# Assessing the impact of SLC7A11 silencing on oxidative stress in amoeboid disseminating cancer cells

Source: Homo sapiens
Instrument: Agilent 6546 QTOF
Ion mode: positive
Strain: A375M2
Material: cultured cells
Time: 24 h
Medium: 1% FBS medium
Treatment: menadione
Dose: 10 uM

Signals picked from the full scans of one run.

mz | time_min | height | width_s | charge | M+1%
497.164 | 7.57 | 1.1e4 | 5 | - | -
296.103 | 7.57 | 9.9e3 | 7 | - | -
291.099 | 7.57 | 9.1e3 | 10 | - | -
293.042 | 7.57 | 8.3e3 | 22 | - | -
300.153 | 7.57 | 8.2e3 | 8 | - | -
700.925 | 7.57 | 7.7e3 | 24 | - | -
113.070 | 7.57 | 7.6e3 | 7 | - | -
515.013 | 7.57 | 6.6e3 | 21 | - | -
274.121 | 7.57 | 5.7e3 | 15 | - | -
418.239 | 7.57 | 5.2e3 | 4 | - | -
160.074 | 7.59 | 2.1e4 | 11 | - | -
385.216 | 7.59 | 1.1e4 | 5 | - | -
379.231 | 7.59 | 9.5e3 | 7 | - | -
429.243 | 7.59 | 7.8e3 | 6 | - | -
339.200 | 7.59 | 6.1e3 | 7 | - | -
286.174 | 7.61 | 2.4e4 | 8 | 1 | 21
122.095 | 7.61 | 2.1e4 | 6 | - | -
199.142 | 7.61 | 6.8e3 | 8 | - | -
136.061 | 7.62 | 1.3e4 | 28 | - | -
331.131 | 7.62 | 6.1e3 | 9 | - | -
216.194 | 7.64 | 1.3e4 | 10 | - | -
269.148 | 7.64 | 5.6e3 | 8 | - | -
225.122 | 7.64 | 5.6e3 | 11 | - | -
250.091 | 7.64 | 5.6e3 | 6 | - | -
624.945 | 7.66 | 7.8e3 | 15 | - | -
721.081 | 7.66 | 7.6e3 | 6 | - | -
172.005 | 7.66 | 7.5e3 | 9 | - | -
545.118 | 7.66 | 6.3e3 | 8 | - | -
153.994 | 7.67 | 1.7e4 | 8 | - | -
529.153 | 7.67 | 1.4e4 | 8 | - | -
122.080 | 7.67 | 7.9e3 | 11 | - | -
265.047 | 7.67 | 6.2e3 | 13 | - | -
494.129 | 7.67 | 5.8e3 | 7 | - | -
255.130 | 7.67 | 5.5e3 | 4 | - | -
402.149 | 7.67 | 5.5e3 | 8 | - | -
328.098 | 7.67 | 5.2e3 | 15 | - | -
227.136 | 7.69 | 2.7e4 | 5 | 1 | 15
419.187 | 7.69 | 2.0e4 | 7 | 1 | 29
198.072 | 7.69 | 1.3e4 | 5 | - | -
247.127 | 7.69 | 6.4e3 | 8 | - | -
252.169 | 7.71 | 8.1e3 | 6 | - | -
495.324 | 7.71 | 7.7e3 | 5 | - | -
266.185 | 7.71 | 5.2e3 | 7 | - | -
180.929 | 7.72 | 1.4e4 | 40 | - | -
374.903 | 7.72 | 1.1e4 | 33 | - | -
450.807 | 7.72 | 6.4e3 | 25 | - | -
362.215 | 7.72 | 5.9e3 | 7 | - | -
140.949 | 7.74 | 1.0e4 | 28 | - | -
126.935 | 7.74 | 8.8e3 | 21 | - | -
302.890 | 7.74 | 6.3e3 | 22 | - | -
116.940 | 7.76 | 2.5e4 | 40 | - | -
428.826 | 7.76 | 2.0e4 | 34 | - | -
434.842 | 7.76 | 1.2e4 | 31 | - | -
109.942 | 7.76 | 9.2e3 | 14 | - | -
252.864 | 7.76 | 6.6e3 | 33 | - | -
258.880 | 7.76 | 6.2e3 | 20 | - | -
456.824 | 7.76 | 5.6e3 | 26 | - | -
604.789 | 7.76 | 5.2e3 | 23 | - | -
319.025 | 7.77 | 1.9e4 | 14 | 1 | 19
198.939 | 7.77 | 1.6e4 | 43 | 1 | 21
246.933 | 7.77 | 9.1e3 | 32 | - | -
137.985 | 7.77 | 6.2e3 | 14 | - | -
127.071 | 7.77 | 5.8e3 | 32 | - | -
448.982 | 7.79 | 3.0e4 | 14 | 1 | 9
218.054 | 7.79 | 1.6e4 | 4 | - | -
470.964 | 7.79 | 1.0e4 | 8 | - | -
303.047 | 7.79 | 7.5e3 | 14 | - | -
136.930 | 7.79 | 7.0e3 | 27 | - | -
282.891 | 7.79 | 6.2e3 | 31 | - | -
433.006 | 7.79 | 5.3e3 | 14 | - | -
236.898 | 7.81 | 3.1e4 | 33 | - | -
418.239 | 7.81 | 1.2e4 | 7 | - | -
202.106 | 7.81 | 1.2e4 | 11 | - | -
271.211 | 7.81 | 1.2e4 | 9 | - | -
345.236 | 7.81 | 7.0e3 | 13 | - | -
372.869 | 7.81 | 6.3e3 | 56 | - | -
198.072 | 7.82 | 2.1e4 | 8 | 1 | 9
113.070 | 7.82 | 5.5e3 | 8 | - | -
153.101 | 7.84 | 8.4e3 | 12 | - | -
497.164 | 7.84 | 8.0e3 | 6 | 1 | 29
218.909 | 7.84 | 5.4e3 | 29 | - | -
102.925 | 7.86 | 2.8e4 | 28 | - | -
214.926 | 7.86 | 1.5e4 | 30 | - | -
218.888 | 7.86 | 7.9e3 | 26 | - | -
265.147 | 7.86 | 6.7e3 | 9 | - | -
102.942 | 7.86 | 5.9e3 | 20 | - | -
193.137 | 7.86 | 5.1e3 | 12 | - | -
428.284 | 7.87 | 1.2e4 | 16 | 1 | 31
117.930 | 7.87 | 1.1e4 | 22 | - | -
218.938 | 7.87 | 1.1e4 | 55 | - | -
102.090 | 7.87 | 8.6e3 | 12 | - | -
239.965 | 7.87 | 8.5e3 | 35 | - | -
521.332 | 7.87 | 7.7e3 | 12 | - | -
298.868 | 7.89 | 1.3e4 | 33 | - | -
266.111 | 7.89 | 1.0e4 | 9 | - | -
186.075 | 7.89 | 8.2e3 | 9 | - | -
279.064 | 7.89 | 7.2e3 | 11 | - | -
396.893 | 7.89 | 7.0e3 | 20 | - | -
165.030 | 7.91 | 1.1e4 | 9 | - | -
325.068 | 7.91 | 7.9e3 | 10 | - | -
492.972 | 7.91 | 5.9e3 | 12 | - | -
440.858 | 7.91 | 5.5e3 | 24 | - | -
285.080 | 7.92 | 2.9e4 | 9 | 1 | 18
142.085 | 7.92 | 2.6e4 | 10 | 1 | 12
167.080 | 7.92 | 2.2e4 | 10 | 1 | 14
169.132 | 7.92 | 2.0e4 | 10 | 1 | 14
455.026 | 7.92 | 1.9e4 | 10 | - | -
242.915 | 7.92 | 1.1e4 | 25 | - | -
477.007 | 7.92 | 1.1e4 | 11 | - | -
503.207 | 7.92 | 8.9e3 | 7 | - | -
444.141 | 7.92 | 8.6e3 | 5 | 1 | 24
176.091 | 7.92 | 7.7e3 | 4 | - | -
148.074 | 7.92 | 6.5e3 | 9 | - | -
336.151 | 7.92 | 6.5e3 | 9 | 1 | 29
116.070 | 7.92 | 5.9e3 | 8 | - | -
630.988 | 7.92 | 5.9e3 | 10 | - | -
122.067 | 7.92 | 5.9e3 | 8 | - | -
250.036 | 7.92 | 5.1e3 | 10 | - | -
122.087 | 7.94 | 2.8e4 | 9 | - | -
188.067 | 7.94 | 2.8e4 | 8 | 1 | 13
313.221 | 7.94 | 2.6e4 | 6 | 1 | 21
401.976 | 7.94 | 1.6e4 | 9 | - | -
487.143 | 7.94 | 1.0e4 | 8 | - | -
369.110 | 7.94 | 9.6e3 | 9 | - | -
417.942 | 7.94 | 9.4e3 | 9 | - | -
101.038 | 7.94 | 8.7e3 | 10 | - | -
279.073 | 7.94 | 8.3e3 | 7 | - | -
117.056 | 7.94 | 8.2e3 | 10 | - | -
104.049 | 7.94 | 7.7e3 | 10 | - | -
364.017 | 7.94 | 7.0e3 | 10 | - | -
234.060 | 7.94 | 5.9e3 | 9 | - | -
121.090 | 7.96 | 3.3e4 | 10 | - | -
465.162 | 7.96 | 2.6e4 | 7 | 1 | 24
210.049 | 7.96 | 1.9e4 | 10 | 1 | 15
112.111 | 7.96 | 1.0e4 | 6 | - | -
449.221 | 7.96 | 8.7e3 | 7 | - | -
471.203 | 7.96 | 6.9e3 | 7 | - | -
289.684 | 7.96 | 6.0e3 | 6 | 2 | 33
106.064 | 7.96 | 5.8e3 | 11 | - | -
200.090 | 7.97 | 1.8e4 | 8 | - | -
423.958 | 7.97 | 6.3e3 | 10 | - | -
204.032 | 7.99 | 1.8e4 | 7 | - | -
577.937 | 7.99 | 6.5e3 | 9 | - | -
453.279 | 7.99 | 5.1e3 | 5 | - | -
149.059 | 8.01 | 3.3e4 | 10 | - | -
441.329 | 8.01 | 3.0e4 | 6 | 1 | 30
262.114 | 8.01 | 1.0e4 | 6 | - | -
131.056 | 8.01 | 9.6e3 | 11 | - | -
261.088 | 8.01 | 7.4e3 | 9 | - | -
106.072 | 8.01 | 6.9e3 | 10 | - | -
119.079 | 8.01 | 5.2e3 | 9 | - | -
423.140 | 8.02 | 1.2e4 | 6 | - | -
631.968 | 8.02 | 1.2e4 | 7 | 1 | 20
160.095 | 8.02 | 7.5e3 | 9 | - | -
407.164 | 8.02 | 6.9e3 | 4 | - | -
374.914 | 8.02 | 6.4e3 | 26 | - | -
174.111 | 8.02 | 6.3e3 | 4 | - | -
258.072 | 8.04 | 3.2e4 | 9 | 1 | 14
456.006 | 8.04 | 2.8e4 | 8 | - | -
483.189 | 8.04 | 2.8e4 | 7 | 1 | 25
124.075 | 8.04 | 2.7e4 | 9 | 1 | 15
653.134 | 8.04 | 1.7e4 | 7 | 1 | 27
609.988 | 8.04 | 1.5e4 | 7 | - | -
471.973 | 8.04 | 1.4e4 | 8 | - | -
418.049 | 8.04 | 1.3e4 | 8 | - | -
174.147 | 8.04 | 1.2e4 | 6 | - | -
440.040 | 8.04 | 1.0e4 | 6 | - | -
116.033 | 8.04 | 8.5e3 | 8 | - | -
647.935 | 8.04 | 7.9e3 | 8 | - | -
653.950 | 8.04 | 7.4e3 | 7 | - | -
505.170 | 8.04 | 6.3e3 | 5 | - | -
691.082 | 8.04 | 6.2e3 | 6 | - | -
245.106 | 8.04 | 6.0e3 | 9 | - | -
418.062 | 8.04 | 5.9e3 | 5 | - | -
675.932 | 8.04 | 5.6e3 | 7 | - | -
113.059 | 8.04 | 5.4e3 | 10 | - | -
445.123 | 8.04 | 5.3e3 | 5 | - | -
675.113 | 8.06 | 1.1e4 | 6 | - | -
228.119 | 8.06 | 1.0e4 | 9 | - | -
462.024 | 8.06 | 8.0e3 | 7 | - | -
256.153 | 8.06 | 7.2e3 | 7 | - | -
499.154 | 8.06 | 6.2e3 | 6 | - | -
277.123 | 8.06 | 5.9e3 | 8 | - | -
360.137 | 8.06 | 5.6e3 | 12 | - | -
768.531 | 8.07 | 2.8e4 | 6 | 1 | 48
128.001 | 8.07 | 2.4e4 | 7 | - | -
384.770 | 8.07 | 1.7e4 | 6 | - | -
129.137 | 8.07 | 1.3e4 | 4 | - | -
328.268 | 8.07 | 1.1e4 | 5 | - | -
477.989 | 8.07 | 8.0e3 | 7 | - | -
136.074 | 8.07 | 7.5e3 | 7 | - | -
150.021 | 8.07 | 7.2e3 | 8 | - | -
246.131 | 8.07 | 6.9e3 | 7 | - | -
182.103 | 8.07 | 5.9e3 | 4 | - | -
420.038 | 8.07 | 5.5e3 | 8 | - | -
469.005 | 8.07 | 5.5e3 | 37 | - | -
204.037 | 8.09 | 1.3e4 | 6 | - | -
529.380 | 8.09 | 9.0e3 | 5 | - | -
184.080 | 8.09 | 7.1e3 | 7 | - | -
200.058 | 8.09 | 6.8e3 | 6 | - | -
495.326 | 8.09 | 6.6e3 | 4 | - | -
357.974 | 8.09 | 6.6e3 | 6 | - | -
341.910 | 8.09 | 6.3e3 | 6 | - | -
231.082 | 8.09 | 5.9e3 | 6 | - | -
153.980 | 8.09 | 5.8e3 | 6 | - | -
512.152 | 8.09 | 5.7e3 | 7 | - | -
211.143 | 8.11 | 3.0e4 | 4 | - | -
224.088 | 8.11 | 1.5e4 | 10 | - | -
477.099 | 8.11 | 1.4e4 | 4 | - | -
669.026 | 8.11 | 1.1e4 | 5 | - | -
465.125 | 8.11 | 1.0e4 | 6 | - | -
653.060 | 8.11 | 9.7e3 | 4 | - | -
490.156 | 8.11 | 7.7e3 | 6 | - | -
153.051 | 8.11 | 7.4e3 | 8 | - | -
320.119 | 8.11 | 7.2e3 | 8 | - | -
385.241 | 8.11 | 7.0e3 | 6 | - | -
684.992 | 8.11 | 6.1e3 | 8 | - | -
690.191 | 8.12 | 2.4e4 | 4 | - | -
468.278 | 8.12 | 1.8e4 | 9 | 1 | 32
631.071 | 8.12 | 1.4e4 | 9 | - | -
823.006 | 8.12 | 1.1e4 | 4 | - | -
521.332 | 8.12 | 6.7e3 | 5 | - | -
1117.108 | 8.12 | 5.1e3 | 6 | - | -
383.190 | 8.14 | 1.9e4 | 7 | - | -
102.090 | 8.14 | 1.6e4 | 12 | - | -
1064.205 | 8.14 | 6.6e3 | 14 | - | -
905.210 | 8.16 | 1.2e4 | 16 | - | -
1298.893 | 8.16 | 9.9e3 | 13 | - | -
890.244 | 8.16 | 7.2e3 | 16 | - | -
1386.884 | 8.16 | 5.8e3 | 14 | - | -
438.139 | 8.16 | 5.3e3 | 16 | - | -
127.061 | 8.17 | 2.8e4 | 15 | - | -
199.069 | 8.17 | 1.5e4 | 13 | - | -
433.459 | 8.17 | 1.1e4 | 15 | - | -
1602.936 | 8.17 | 7.4e3 | 15 | - | -
433.744 | 8.17 | 5.9e3 | 16 | - | -
162.021 | 8.17 | 5.3e3 | 17 | - | -
269.055 | 8.19 | 2.2e4 | 7 | - | -
1319.369 | 8.19 | 1.3e4 | 16 | - | -
213.534 | 8.19 | 9.0e3 | 9 | - | -
129.073 | 8.19 | 8.8e3 | 15 | - | -
259.036 | 8.19 | 8.8e3 | 10 | - | -
204.067 | 8.19 | 7.0e3 | 15 | - | -
1386.868 | 8.19 | 6.6e3 | 12 | - | -
433.695 | 8.19 | 6.2e3 | 6 | - | -
354.163 | 8.19 | 6.0e3 | 9 | - | -
433.563 | 8.19 | 5.8e3 | 14 | - | -
1321.365 | 8.19 | 5.6e3 | 15 | 1 | 56
398.096 | 8.19 | 5.4e3 | 19 | - | -
477.315 | 8.21 | 3.3e4 | 6 | 1 | 32
360.199 | 8.21 | 2.1e4 | 7 | 1 | 19
252.169 | 8.21 | 1.7e4 | 6 | - | -
169.096 | 8.21 | 1.1e4 | 6 | - | -
561.193 | 8.21 | 9.0e3 | 13 | 1 | 35
295.072 | 8.21 | 8.7e3 | 14 | 1 | 33
410.096 | 8.21 | 7.6e3 | 18 | - | -
433.507 | 8.21 | 7.4e3 | 15 | - | -
1188.783 | 8.21 | 6.2e3 | 9 | - | -
295.126 | 8.22 | 2.9e4 | 9 | 1 | 28
537.182 | 8.22 | 1.1e4 | 13 | 1 | 27
153.064 | 8.22 | 1.0e4 | 15 | - | -
1524.945 | 8.22 | 6.0e3 | 13 | 2 | 105
1317.362 | 8.22 | 5.8e3 | 14 | 2 | 81
313.082 | 8.24 | 2.2e4 | 15 | - | -
277.116 | 8.24 | 1.0e4 | 10 | - | -
259.105 | 8.24 | 8.8e3 | 9 | - | -
1475.355 | 8.24 | 8.1e3 | 15 | 1 | 43
181.059 | 8.24 | 7.9e3 | 16 | - | -
1308.881 | 8.24 | 7.3e3 | 14 | 2 | 82
436.180 | 8.24 | 7.1e3 | 15 | - | -
1601.437 | 8.24 | 6.6e3 | 13 | 1 | 113
433.553 | 8.24 | 5.8e3 | 14 | - | -
433.737 | 8.24 | 5.8e3 | 9 | - | -
1300.422 | 8.24 | 5.8e3 | 7 | - | -
1601.960 | 8.24 | 5.6e3 | 6 | - | -
433.686 | 8.24 | 5.5e3 | 13 | - | -
433.632 | 8.24 | 5.5e3 | 10 | - | -
115.000 | 8.24 | 5.2e3 | 14 | - | -
433.666 | 8.24 | 5.2e3 | 9 | - | -
188.053 | 8.24 | 5.1e3 | 13 | - | -
433.381 | 8.26 | 2.5e4 | 15 | 1 | 16
258.089 | 8.26 | 2.0e4 | 16 | 1 | 16
768.529 | 8.26 | 1.7e4 | 6 | 1 | 56
1297.891 | 8.26 | 1.6e4 | 14 | - | -
247.073 | 8.26 | 1.4e4 | 15 | - | -
239.083 | 8.26 | 1.3e4 | 16 | 1 | 19
108.043 | 8.26 | 9.2e3 | 18 | - | -
129.994 | 8.26 | 9.2e3 | 15 | - | -
187.052 | 8.26 | 8.7e3 | 14 | - | -
179.047 | 8.26 | 7.2e3 | 16 | - | -
112.020 | 8.26 | 6.0e3 | 16 | - | -
102.054 | 8.26 | 5.7e3 | 17 | - | -
140.999 | 8.26 | 5.5e3 | 14 | - | -
1321.384 | 8.26 | 5.5e3 | 15 | - | -
1316.363 | 8.26 | 5.3e3 | 12 | 2 | 123
230.046 | 8.27 | 2.4e4 | 14 | 1 | 11
1513.454 | 8.27 | 1.6e4 | 13 | 2 | 124
128.033 | 8.27 | 1.6e4 | 16 | - | -
866.324 | 8.27 | 1.6e4 | 10 | - | -
142.031 | 8.27 | 1.4e4 | 16 | - | -
361.104 | 8.27 | 1.3e4 | 15 | - | -
233.057 | 8.27 | 1.2e4 | 16 | - | -
231.042 | 8.27 | 8.8e3 | 15 | - | -
185.037 | 8.27 | 8.4e3 | 16 | - | -
156.010 | 8.27 | 7.6e3 | 15 | - | -
1385.372 | 8.27 | 7.4e3 | 14 | 2 | 143
433.584 | 8.27 | 6.7e3 | 13 | 2 | 84
433.829 | 8.27 | 6.0e3 | 12 | - | -
433.868 | 8.27 | 5.2e3 | 12 | - | -
441.328 | 8.29 | 2.2e4 | 5 | 1 | 31
340.093 | 8.29 | 1.9e4 | 16 | 1 | 27
160.041 | 8.29 | 1.7e4 | 16 | - | -
433.434 | 8.29 | 1.1e4 | 14 | 3 | 42
1043.226 | 8.29 | 7.8e3 | 16 | 1 | 35
213.067 | 8.29 | 7.1e3 | 15 | - | -
145.059 | 8.29 | 6.9e3 | 16 | - | -
136.038 | 8.29 | 6.5e3 | 15 | - | -
1404.847 | 8.29 | 5.8e3 | 16 | - | -
1601.416 | 8.29 | 5.5e3 | 11 | 2 | 155
185.044 | 8.29 | 5.1e3 | 14 | - | -
212.046 | 8.31 | 2.0e4 | 8 | - | -
433.408 | 8.31 | 1.3e4 | 15 | - | -
129.065 | 8.31 | 1.2e4 | 16 | - | -
433.484 | 8.31 | 9.6e3 | 15 | 3 | 62
114.000 | 8.31 | 8.6e3 | 15 | - | -
126.061 | 8.31 | 7.4e3 | 17 | - | -
463.190 | 8.31 | 7.1e3 | 6 | - | -
510.173 | 8.31 | 6.2e3 | 5 | - | -
433.662 | 8.31 | 6.2e3 | 5 | 3 | 58
434.076 | 8.31 | 6.1e3 | 17 | - | -
257.074 | 8.31 | 5.6e3 | 15 | - | -
433.613 | 8.31 | 5.5e3 | 9 | - | -
370.212 | 8.31 | 5.2e3 | 7 | - | -
229.062 | 8.31 | 5.2e3 | 17 | - | -
130.049 | 8.32 | 3.1e4 | 16 | - | -
904.213 | 8.32 | 2.1e4 | 17 | - | -
1473.353 | 8.32 | 1.8e4 | 15 | 1 | 77
1335.337 | 8.32 | 1.7e4 | 16 | 1 | 58
259.072 | 8.32 | 1.6e4 | 16 | - | -
372.102 | 8.32 | 1.3e4 | 15 | - | -
827.925 | 8.32 | 1.2e4 | 5 | - | -
107.059 | 8.32 | 8.2e3 | 15 | - | -
183.057 | 8.32 | 8.1e3 | 9 | - | -
114.008 | 8.32 | 8.0e3 | 15 | - | -
304.075 | 8.32 | 7.0e3 | 14 | - | -
1495.331 | 8.32 | 6.8e3 | 16 | 1 | 92
1308.377 | 8.32 | 5.8e3 | 14 | - | -
433.678 | 8.32 | 5.4e3 | 5 | 3 | 89
211.070 | 8.32 | 5.1e3 | 17 | - | -
416.125 | 8.34 | 2.6e4 | 17 | - | -
307.094 | 8.34 | 1.9e4 | 16 | - | -
1042.228 | 8.34 | 1.6e4 | 17 | - | -
362.756 | 8.34 | 1.4e4 | 7 | 2 | 55
1320.368 | 8.34 | 9.4e3 | 15 | - | -
433.533 | 8.34 | 8.9e3 | 16 | - | -
1320.384 | 8.34 | 8.1e3 | 6 | - | -
724.504 | 8.34 | 7.8e3 | 6 | - | -
709.650 | 8.34 | 7.8e3 | 7 | - | -
433.072 | 8.34 | 5.7e3 | 8 | - | -
433.941 | 8.34 | 5.6e3 | 11 | - | -
433.848 | 8.34 | 5.2e3 | 13 | - | -
433.718 | 8.34 | 5.1e3 | 11 | - | -
1079.172 | 8.36 | 2.3e4 | 18 | 1 | 47
369.210 | 8.36 | 2.2e4 | 8 | - | -
1063.205 | 8.36 | 1.7e4 | 18 | 1 | 42
521.303 | 8.36 | 1.0e4 | 6 | 1 | 38
1511.299 | 8.36 | 8.6e3 | 16 | 1 | 83
1217.188 | 8.36 | 5.2e3 | 16 | - | -
536.267 | 8.37 | 9.4e3 | 5 | - | -
438.091 | 8.37 | 9.1e3 | 18 | - | -
1101.149 | 8.37 | 9.1e3 | 5 | 1 | 52
909.224 | 8.37 | 8.8e3 | 6 | 1 | 59
1085.185 | 8.37 | 8.6e3 | 7 | - | -
476.207 | 8.37 | 7.4e3 | 7 | - | -
1255.134 | 8.37 | 7.4e3 | 5 | - | -
326.075 | 8.37 | 7.1e3 | 20 | - | -
294.103 | 8.37 | 6.9e3 | 7 | - | -
329.075 | 8.37 | 6.3e3 | 6 | - | -
925.193 | 8.37 | 6.0e3 | 5 | - | -
342.040 | 8.37 | 5.9e3 | 6 | - | -
562.176 | 8.37 | 5.1e3 | 11 | - | -
1117.125 | 8.37 | 5.1e3 | 6 | - | -
477.098 | 8.39 | 2.3e4 | 5 | 1 | 22
823.006 | 8.39 | 1.7e4 | 5 | - | -
669.025 | 8.39 | 1.5e4 | 5 | 1 | 23
396.257 | 8.39 | 1.5e4 | 6 | 1 | 19
197.988 | 8.39 | 1.5e4 | 20 | - | -
653.058 | 8.39 | 1.4e4 | 5 | - | -
631.068 | 8.39 | 1.4e4 | 6 | 1 | 30
684.991 | 8.39 | 1.2e4 | 5 | - | -
144.064 | 8.39 | 9.9e3 | 6 | - | -
257.054 | 8.39 | 8.4e3 | 4 | - | -
499.369 | 8.39 | 6.7e3 | 4 | - | -
141.101 | 8.39 | 6.2e3 | 4 | - | -
807.032 | 8.39 | 5.9e3 | 4 | - | -
263.098 | 8.39 | 5.6e3 | 5 | - | -
252.142 | 8.39 | 5.5e3 | 11 | - | -
844.986 | 8.41 | 7.9e3 | 5 | - | -
860.955 | 8.41 | 5.7e3 | 6 | - | -
691.006 | 8.41 | 5.5e3 | 6 | - | -
